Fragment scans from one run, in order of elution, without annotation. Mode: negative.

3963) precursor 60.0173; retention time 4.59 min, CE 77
Major (over 25%) at m/z 60.0173.

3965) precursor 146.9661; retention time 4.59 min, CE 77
Major (over 25%) at m/z 61.9884.
Minor (up to 25%) at m/z 45.9936.

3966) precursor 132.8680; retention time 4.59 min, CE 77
Major (over 25%) at m/z 132.8681.
Minor (up to 25%) at m/z 65.0147 98.8605.

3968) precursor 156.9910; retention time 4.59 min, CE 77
Major (over 25%) at m/z 59.0140.
Minor (up to 25%) at m/z 112.9226.

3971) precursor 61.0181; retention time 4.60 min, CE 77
Major (over 25%) at m/z 61.0181.

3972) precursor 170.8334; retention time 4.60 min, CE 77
Major (over 25%) at m/z 170.8334.
Minor (up to 25%) at m/z 46.7160 58.8077 109.2158 119.2785 154.0678.

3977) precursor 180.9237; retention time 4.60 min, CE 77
Major (over 25%) at m/z 83.0251.
Minor (up to 25%) at m/z 41.0146 92.9773 180.9239.

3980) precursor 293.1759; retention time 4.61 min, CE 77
Major (over 25%) at m/z 220.1470 221.1546 236.1056.
Minor (up to 25%) at m/z 70.0638 71.0140 192.1161 206.8468 293.1789.

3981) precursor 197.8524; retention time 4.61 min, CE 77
Major (over 25%) at m/z 61.9885.
Minor (up to 25%) at m/z 44.9788 47.2153 67.0632 115.6676.

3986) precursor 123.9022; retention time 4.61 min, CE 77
Major (over 25%) at m/z 123.9022.
Minor (up to 25%) at m/z 41.0146 43.7735.

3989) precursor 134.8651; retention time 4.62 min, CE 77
Major (over 25%) at m/z 134.8656.
Minor (up to 25%) at m/z 41.5095 47.4016 57.1965 67.0559 86.5330.

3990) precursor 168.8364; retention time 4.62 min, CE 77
Major (over 25%) at m/z 168.8367.
Minor (up to 25%) at m/z 54.1953 78.2352 80.2292 152.0624.

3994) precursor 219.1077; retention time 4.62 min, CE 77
Major (over 25%) at m/z 137.1045.
Minor (up to 25%) at m/z 64.1613 66.7516 95.1739 120.2650 138.8319 181.4064 207.4203.

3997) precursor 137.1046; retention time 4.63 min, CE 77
Major (over 25%) at m/z 137.1047.
Minor (up to 25%) at m/z 41.9410 53.0187.

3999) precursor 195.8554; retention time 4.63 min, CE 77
Major (over 25%) at m/z 61.9884.
Minor (up to 25%) at m/z 68.8508 71.7762 78.6865 121.5001 160.4040 169.8739.

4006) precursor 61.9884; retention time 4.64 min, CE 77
Major (over 25%) at m/z 61.9885.
Minor (up to 25%) at m/z 45.9935.

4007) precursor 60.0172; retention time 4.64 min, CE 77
Major (over 25%) at m/z 60.0173.

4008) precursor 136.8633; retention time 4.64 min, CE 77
Major (over 25%) at m/z 136.8631.
Minor (up to 25%) at m/z 59.0139 90.0959.

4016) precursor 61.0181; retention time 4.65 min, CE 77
Major (over 25%) at m/z 61.0182.

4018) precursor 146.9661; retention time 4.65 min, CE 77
Major (over 25%) at m/z 61.9885.
Minor (up to 25%) at m/z 45.9936.

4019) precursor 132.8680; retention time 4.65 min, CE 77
Major (over 25%) at m/z 132.8681.
Minor (up to 25%) at m/z 55.1438 58.5714 64.6867 94.6755 96.9458.

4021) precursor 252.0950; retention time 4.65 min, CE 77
Major (over 25%) at m/z 153.0659 170.0924.
Minor (up to 25%) at m/z 55.3698 65.3734 97.5074 200.7898.

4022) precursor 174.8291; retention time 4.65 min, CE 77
Major (over 25%) at m/z 57.8796 80.1266 89.4493 97.3907 108.3612 152.0743 174.8279.

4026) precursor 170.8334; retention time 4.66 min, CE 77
Major (over 25%) at m/z 170.8336.
Minor (up to 25%) at m/z 41.2512 68.3078 97.6995 113.1849 119.2313 154.0696.

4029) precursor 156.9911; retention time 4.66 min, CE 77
Major (over 25%) at m/z 59.0139.
Minor (up to 25%) at m/z 56.9890 58.9731.

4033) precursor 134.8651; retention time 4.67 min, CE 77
Major (over 25%) at m/z 134.8656.
Minor (up to 25%) at m/z 40.0167 73.0134.

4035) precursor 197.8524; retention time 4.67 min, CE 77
Major (over 25%) at m/z 61.9884.
Minor (up to 25%) at m/z 54.0038 56.9569 86.9566.

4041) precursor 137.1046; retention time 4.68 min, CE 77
Major (over 25%) at m/z 137.1047.
Minor (up to 25%) at m/z 46.0017 90.0959 121.8704.

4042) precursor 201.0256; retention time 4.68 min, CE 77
Major (over 25%) at m/z 59.0139.
Minor (up to 25%) at m/z 61.9888 157.0361 201.0266.

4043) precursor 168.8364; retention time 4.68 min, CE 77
Major (over 25%) at m/z 152.0621 168.8362.
Minor (up to 25%) at m/z 146.8150.

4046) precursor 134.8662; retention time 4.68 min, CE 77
Major (over 25%) at m/z 134.8656.
Minor (up to 25%) at m/z 71.0888 99.9260.

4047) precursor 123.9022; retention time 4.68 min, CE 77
Major (over 25%) at m/z 123.9023.
Minor (up to 25%) at m/z 41.0147 81.8910.

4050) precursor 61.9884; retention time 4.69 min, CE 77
Major (over 25%) at m/z 61.9885.
Minor (up to 25%) at m/z 45.9935.

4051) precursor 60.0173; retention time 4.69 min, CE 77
Major (over 25%) at m/z 60.0173.
Minor (up to 25%) at m/z 59.0140.

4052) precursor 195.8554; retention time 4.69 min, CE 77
Major (over 25%) at m/z 61.9885.
Minor (up to 25%) at m/z 44.4228 74.6383 75.5655.

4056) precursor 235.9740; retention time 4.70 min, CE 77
Major (over 25%) at m/z 59.0139.
Minor (up to 25%) at m/z 63.0913 72.9282 138.9225.

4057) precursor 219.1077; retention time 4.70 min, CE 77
Major (over 25%) at m/z 137.1046.
Minor (up to 25%) at m/z 54.6406 63.7038 83.7931 118.6448 190.7112.

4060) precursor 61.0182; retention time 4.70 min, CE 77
Major (over 25%) at m/z 61.0182.

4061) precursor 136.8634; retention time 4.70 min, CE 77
Major (over 25%) at m/z 136.8630.
Minor (up to 25%) at m/z 59.0139 88.0143 88.0802 90.0961.

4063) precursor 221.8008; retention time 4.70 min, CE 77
Major (over 25%) at m/z 61.9885 123.9022.
Minor (up to 25%) at m/z 95.0026 221.8027.

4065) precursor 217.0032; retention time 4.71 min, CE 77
Major (over 25%) at m/z 59.0139.
Minor (up to 25%) at m/z 74.2631 90.2938 95.1169 117.6401 125.4449 174.9924 205.6647 210.7313.

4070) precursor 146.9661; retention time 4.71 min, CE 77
Major (over 25%) at m/z 61.9885.
Minor (up to 25%) at m/z 45.9935.

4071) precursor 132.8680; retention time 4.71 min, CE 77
Major (over 25%) at m/z 132.8681.
Minor (up to 25%) at m/z 45.8377 65.2295 65.5986 97.2274 98.4845 113.7054.

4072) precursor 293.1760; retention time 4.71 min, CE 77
Major (over 25%) at m/z 220.1467 221.1550 236.1056.
Minor (up to 25%) at m/z 71.0138 158.1386 190.1138 192.1162 199.1113.

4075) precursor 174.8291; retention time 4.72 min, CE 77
Major (over 25%) at m/z 174.8290.
Minor (up to 25%) at m/z 41.9080 44.9802 52.9182.

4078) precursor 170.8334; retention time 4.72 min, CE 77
Major (over 25%) at m/z 170.8338.
Minor (up to 25%) at m/z 70.9848 154.0692.

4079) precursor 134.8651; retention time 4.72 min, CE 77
Major (over 25%) at m/z 134.8656.
Minor (up to 25%) at m/z 40.1693.

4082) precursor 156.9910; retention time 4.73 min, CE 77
Major (over 25%) at m/z 59.0139.
Minor (up to 25%) at m/z 64.9886 85.9769 112.9230.

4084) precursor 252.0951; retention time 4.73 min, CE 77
Major (over 25%) at m/z 153.0657 170.0917.
Minor (up to 25%) at m/z 114.9752 137.8699 168.1780.

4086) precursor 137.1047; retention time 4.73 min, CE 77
Major (over 25%) at m/z 137.1047.
Minor (up to 25%) at m/z 90.0963.

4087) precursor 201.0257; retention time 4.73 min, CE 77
Major (over 25%) at m/z 59.0139.
Minor (up to 25%) at m/z 66.7864 67.5257 87.7681 157.0366 201.0266.

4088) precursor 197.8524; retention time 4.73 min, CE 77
Major (over 25%) at m/z 61.9885.
Minor (up to 25%) at m/z 45.9936 142.0696 197.8525.

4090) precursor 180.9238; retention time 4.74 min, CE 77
Major (over 25%) at m/z 83.0252.
Minor (up to 25%) at m/z 41.0146 68.0194 92.8792 99.9616 112.9228 153.8848 180.9243.

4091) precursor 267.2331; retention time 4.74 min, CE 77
Major (over 25%) at m/z 267.2331.
Minor (up to 25%) at m/z 135.0316.

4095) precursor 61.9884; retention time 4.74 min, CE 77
Major (over 25%) at m/z 61.9885.
Minor (up to 25%) at m/z 45.9935.

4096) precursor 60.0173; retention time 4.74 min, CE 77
Major (over 25%) at m/z 60.0173.

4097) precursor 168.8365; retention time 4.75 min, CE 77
Major (over 25%) at m/z 152.0628 168.8366.
Minor (up to 25%) at m/z 70.0863 72.0095 89.9854 100.0012 166.8314.

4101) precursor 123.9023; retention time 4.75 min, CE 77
Major (over 25%) at m/z 123.9022.
Minor (up to 25%) at m/z 41.0145 41.1263 48.7176 65.7083 82.0412 83.5949 93.1584 98.2486.

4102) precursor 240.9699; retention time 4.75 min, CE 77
Major (over 25%) at m/z 59.0139.
Minor (up to 25%) at m/z 63.4659 63.6666 66.0175 71.6889 85.1337 128.4409.

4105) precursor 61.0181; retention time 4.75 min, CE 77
Major (over 25%) at m/z 61.0182.

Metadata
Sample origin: Escherichia coli
Acquired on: Thermo Orbitrap Exploris 240
Preparation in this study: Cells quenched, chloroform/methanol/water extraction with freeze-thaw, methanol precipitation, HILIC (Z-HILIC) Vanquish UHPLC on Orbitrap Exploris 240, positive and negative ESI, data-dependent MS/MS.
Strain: clinical isolate
Material: bacterial cell pellet
Time: 2 h
Treatment: untreated growth control
Run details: timepoint: 2h
Title: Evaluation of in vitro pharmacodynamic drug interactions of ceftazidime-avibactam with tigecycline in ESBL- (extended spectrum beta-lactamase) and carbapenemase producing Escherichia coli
